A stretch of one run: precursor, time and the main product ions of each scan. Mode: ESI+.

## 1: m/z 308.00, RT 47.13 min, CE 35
Mz:174.91 h:19
Mz:179.93 h:5
Mz:201.91 h:34
Mz:207.97 h:9
Mz:208.96 h:16
Mz:222.88 h:4
Mz:237.86 h:4
Mz:243.95 h:89
Mz:244.95 h:30
Mz:265.83 h:63
Mz:266.91 h:9
Mz:279.92 h:100
Mz:280.91 h:14

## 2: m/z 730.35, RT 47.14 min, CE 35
Mz:270.83 h:5
Mz:271.04 h:8
Mz:288.92 h:20
Mz:424.83 h:4
Mz:469.13 h:8
Mz:500.55 h:8
Mz:500.92 h:15
Mz:518.91 h:35
Mz:536.70 h:86
Mz:536.95 h:96
Mz:553.44 h:9
Mz:553.66 h:6
Mz:566.95 h:6
Mz:567.22 h:5
Mz:568.19 h:5
Mz:614.67 h:5
Mz:625.96 h:4
Mz:647.93 h:5
Mz:676.74 h:6
Mz:694.24 h:5
Mz:694.70 h:23
Mz:694.94 h:26
Mz:711.23 h:9
Mz:712.73 h:100
Mz:713.44 h:5

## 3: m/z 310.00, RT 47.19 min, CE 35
Mz:174.95 h:5
Mz:176.93 h:10
Mz:201.90 h:10
Mz:203.91 h:21
Mz:208.04 h:6
Mz:209.09 h:8
Mz:209.98 h:7
Mz:243.91 h:27
Mz:244.95 h:20
Mz:245.97 h:59
Mz:246.96 h:16
Mz:266.89 h:5
Mz:267.83 h:63
Mz:268.74 h:5
Mz:268.94 h:5
Mz:280.99 h:12
Mz:281.92 h:100
Mz:282.98 h:12

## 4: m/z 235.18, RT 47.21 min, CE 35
Mz:85.92 h:100
Mz:86.94 h:7

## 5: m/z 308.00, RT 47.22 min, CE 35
Mz:174.86 h:14
Mz:180.02 h:4
Mz:201.92 h:31
Mz:207.97 h:10
Mz:209.04 h:11
Mz:243.96 h:83
Mz:245.04 h:21
Mz:265.85 h:51
Mz:266.82 h:7
Mz:279.96 h:100
Mz:280.98 h:13

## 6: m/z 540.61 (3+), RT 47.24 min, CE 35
Mz:491.11 h:13
Mz:491.41 h:14
Mz:497.63 h:5
Mz:509.37 h:8
Mz:509.73 h:10
Mz:525.42 h:7
Mz:679.80 h:5
Mz:680.19 h:4
Mz:736.36 h:100
Mz:736.73 h:74
Mz:737.26 h:32

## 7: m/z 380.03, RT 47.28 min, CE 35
Mz:309.91 h:13
Mz:310.94 h:44
Mz:311.88 h:100
Mz:312.89 h:16

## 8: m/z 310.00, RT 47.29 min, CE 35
Mz:174.91 h:4
Mz:176.88 h:13
Mz:201.92 h:16
Mz:202.90 h:5
Mz:203.94 h:22
Mz:207.91 h:7
Mz:208.84 h:7
Mz:209.00 h:9
Mz:210.01 h:5
Mz:211.04 h:5
Mz:243.95 h:33
Mz:245.00 h:18
Mz:245.99 h:71
Mz:246.99 h:19
Mz:266.88 h:7
Mz:267.84 h:61
Mz:268.83 h:6
Mz:280.92 h:11
Mz:281.91 h:100
Mz:282.92 h:11

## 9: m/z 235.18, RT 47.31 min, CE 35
Mz:85.96 h:100
Mz:86.95 h:7

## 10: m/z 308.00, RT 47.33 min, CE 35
Mz:174.94 h:11
Mz:201.83 h:33
Mz:208.00 h:9
Mz:209.01 h:14
Mz:215.92 h:4
Mz:243.92 h:100
Mz:244.96 h:23
Mz:265.83 h:70
Mz:266.77 h:8
Mz:279.90 h:99
Mz:280.94 h:10

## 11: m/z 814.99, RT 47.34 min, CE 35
Mz:241.92 h:9
Mz:243.99 h:4
Mz:343.84 h:16
Mz:345.87 h:24
Mz:437.92 h:100
Mz:438.87 h:16
Mz:439.86 h:99
Mz:440.82 h:11
Mz:441.78 h:25
Mz:455.25 h:4
Mz:455.55 h:7
Mz:457.29 h:6
Mz:457.50 h:9
Mz:531.85 h:15
Mz:533.92 h:11
Mz:616.86 h:5
Mz:619.00 h:4
Mz:738.27 h:4
Mz:795.05 h:4

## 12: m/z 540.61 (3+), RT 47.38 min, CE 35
Mz:491.27 h:19
Mz:497.67 h:7
Mz:498.21 h:5
Mz:509.61 h:12
Mz:525.33 h:9
Mz:525.81 h:5
Mz:679.77 h:6
Mz:680.10 h:4
Mz:736.30 h:100
Mz:736.74 h:77
Mz:737.27 h:37

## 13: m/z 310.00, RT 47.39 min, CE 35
Mz:176.92 h:12
Mz:201.94 h:14
Mz:203.91 h:23
Mz:207.87 h:5
Mz:208.97 h:8
Mz:209.96 h:6
Mz:210.97 h:4
Mz:211.17 h:4
Mz:224.81 h:5
Mz:239.83 h:4
Mz:243.96 h:28
Mz:244.97 h:27
Mz:246.00 h:69
Mz:246.92 h:20
Mz:266.70 h:6
Mz:266.90 h:6
Mz:267.82 h:65
Mz:268.82 h:5
Mz:280.92 h:13
Mz:281.90 h:100
Mz:282.92 h:9

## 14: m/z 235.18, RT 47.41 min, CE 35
Mz:85.91 h:100
Mz:86.91 h:8

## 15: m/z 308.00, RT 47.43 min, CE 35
Mz:174.91 h:13
Mz:201.93 h:32
Mz:207.96 h:8
Mz:208.98 h:13
Mz:237.87 h:4
Mz:243.99 h:93
Mz:245.00 h:22
Mz:265.91 h:61
Mz:266.90 h:6
Mz:279.91 h:100
Mz:280.92 h:13

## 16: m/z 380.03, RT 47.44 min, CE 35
Mz:235.11 h:9
Mz:309.91 h:11
Mz:310.95 h:38
Mz:311.91 h:100
Mz:312.87 h:13

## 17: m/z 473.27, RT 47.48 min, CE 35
Mz:185.03 h:4
Mz:202.96 h:16
Mz:293.06 h:20
Mz:311.18 h:100
Mz:312.18 h:19
Mz:353.19 h:46
Mz:354.14 h:11
Mz:383.21 h:11
Mz:383.94 h:5
Mz:384.17 h:4
Mz:413.23 h:7
Mz:454.09 h:5
Mz:455.03 h:9
Mz:455.26 h:6
Mz:462.62 h:6

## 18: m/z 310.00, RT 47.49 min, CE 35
Mz:174.98 h:4
Mz:176.93 h:9
Mz:201.90 h:12
Mz:203.90 h:21
Mz:207.95 h:6
Mz:208.98 h:8
Mz:210.00 h:4
Mz:210.93 h:4
Mz:243.92 h:28
Mz:245.02 h:18
Mz:246.01 h:66
Mz:247.00 h:18
Mz:266.80 h:6
Mz:267.88 h:57
Mz:268.95 h:7
Mz:280.97 h:14
Mz:281.95 h:100
Mz:282.92 h:11

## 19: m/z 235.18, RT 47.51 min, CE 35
Mz:85.92 h:100
Mz:86.91 h:4

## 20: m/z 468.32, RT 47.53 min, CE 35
Mz:271.02 h:7
Mz:288.97 h:89
Mz:305.00 h:6
Mz:441.94 h:5
Mz:443.04 h:4
Mz:448.99 h:7
Mz:450.77 h:100
Mz:458.05 h:4

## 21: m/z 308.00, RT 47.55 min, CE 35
Mz:174.86 h:13
Mz:179.99 h:5
Mz:201.89 h:29
Mz:202.95 h:4
Mz:207.90 h:9
Mz:209.00 h:14
Mz:237.85 h:5
Mz:243.99 h:98
Mz:244.68 h:8
Mz:245.01 h:27
Mz:245.90 h:4
Mz:265.86 h:58
Mz:266.84 h:8
Mz:279.96 h:100
Mz:280.97 h:18
Mz:281.93 h:5

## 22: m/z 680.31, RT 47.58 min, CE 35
Mz:203.09 h:100
Mz:230.89 h:24
Mz:248.45 h:14
Mz:248.64 h:16
Mz:248.86 h:19
Mz:370.92 h:14
Mz:388.60 h:23
Mz:388.93 h:35
Mz:406.52 h:46
Mz:406.84 h:59
Mz:424.77 h:85
Mz:433.13 h:29
Mz:450.82 h:14
Mz:451.10 h:20
Mz:468.94 h:17
Mz:609.22 h:13
Mz:626.55 h:14
Mz:626.87 h:29
Mz:627.22 h:22
Mz:644.82 h:14
Mz:644.99 h:17
Mz:647.18 h:20
Mz:654.01 h:13
Mz:654.66 h:13
Mz:661.15 h:26
Mz:662.14 h:13
Mz:665.71 h:13
Mz:666.21 h:38

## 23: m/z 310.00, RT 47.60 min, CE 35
Mz:174.88 h:7
Mz:176.91 h:10
Mz:201.91 h:14
Mz:202.82 h:4
Mz:203.88 h:26
Mz:208.04 h:7
Mz:209.01 h:7
Mz:209.97 h:8
Mz:243.92 h:36
Mz:244.92 h:23
Mz:245.91 h:62
Mz:246.93 h:13
Mz:266.85 h:7
Mz:267.83 h:60
Mz:268.86 h:8
Mz:281.01 h:13
Mz:281.93 h:100
Mz:282.87 h:14

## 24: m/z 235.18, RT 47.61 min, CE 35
Mz:85.94 h:100
Mz:86.91 h:5

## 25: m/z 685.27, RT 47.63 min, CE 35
Mz:447.16 h:12
Mz:448.23 h:4
Mz:455.05 h:4
Mz:465.19 h:67
Mz:466.22 h:20
Mz:469.12 h:10
Mz:491.16 h:28
Mz:492.20 h:10
Mz:509.14 h:100
Mz:510.14 h:20
Mz:623.18 h:49
Mz:624.20 h:17
Mz:641.21 h:68
Mz:642.11 h:21
Mz:666.22 h:5
Mz:667.11 h:97
Mz:668.12 h:34

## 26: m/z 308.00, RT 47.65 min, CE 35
Mz:174.91 h:14
Mz:179.93 h:6
Mz:201.94 h:33
Mz:207.98 h:8
Mz:208.83 h:9
Mz:209.03 h:9
Mz:215.99 h:4
Mz:243.95 h:79
Mz:245.00 h:31
Mz:265.83 h:59
Mz:266.83 h:8
Mz:279.95 h:100
Mz:280.97 h:10

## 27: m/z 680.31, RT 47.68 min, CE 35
Mz:203.01 h:86
Mz:230.82 h:27
Mz:233.21 h:15
Mz:248.89 h:26
Mz:388.89 h:52
Mz:406.42 h:35
Mz:406.81 h:52
Mz:424.77 h:100
Mz:433.01 h:18
Mz:433.28 h:15
Mz:451.04 h:23
Mz:469.02 h:23
Mz:503.31 h:16
Mz:590.35 h:19
Mz:597.58 h:16
Mz:598.09 h:18
Mz:627.01 h:38
Mz:644.43 h:15
Mz:644.74 h:18
Mz:645.02 h:17
Mz:647.12 h:28
Mz:648.06 h:16
Mz:648.30 h:17
Mz:654.00 h:20
Mz:661.04 h:17
Mz:665.80 h:18
Mz:666.21 h:34
Mz:666.84 h:17

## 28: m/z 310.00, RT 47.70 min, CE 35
Mz:176.92 h:10
Mz:201.82 h:18
Mz:202.86 h:5
Mz:203.87 h:16
Mz:208.02 h:6
Mz:208.99 h:9
Mz:209.92 h:8
Mz:243.95 h:35
Mz:244.94 h:13
Mz:245.95 h:65
Mz:246.83 h:14
Mz:246.99 h:13
Mz:253.00 h:5
Mz:266.80 h:8
Mz:267.80 h:61
Mz:268.87 h:7
Mz:280.90 h:8
Mz:281.92 h:100
Mz:282.94 h:15

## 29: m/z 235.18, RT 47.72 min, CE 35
Mz:85.95 h:100
Mz:86.91 h:6

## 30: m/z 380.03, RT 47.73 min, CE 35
Mz:309.91 h:11
Mz:310.90 h:38
Mz:311.83 h:100
Mz:312.83 h:14

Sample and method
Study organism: Lotus japonicus
MS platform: LTQ-FT (Thermo Fisher Scientific)
Sample: tissue: stem; ecotype: MG-20; organism: Lotus japonicus
Study: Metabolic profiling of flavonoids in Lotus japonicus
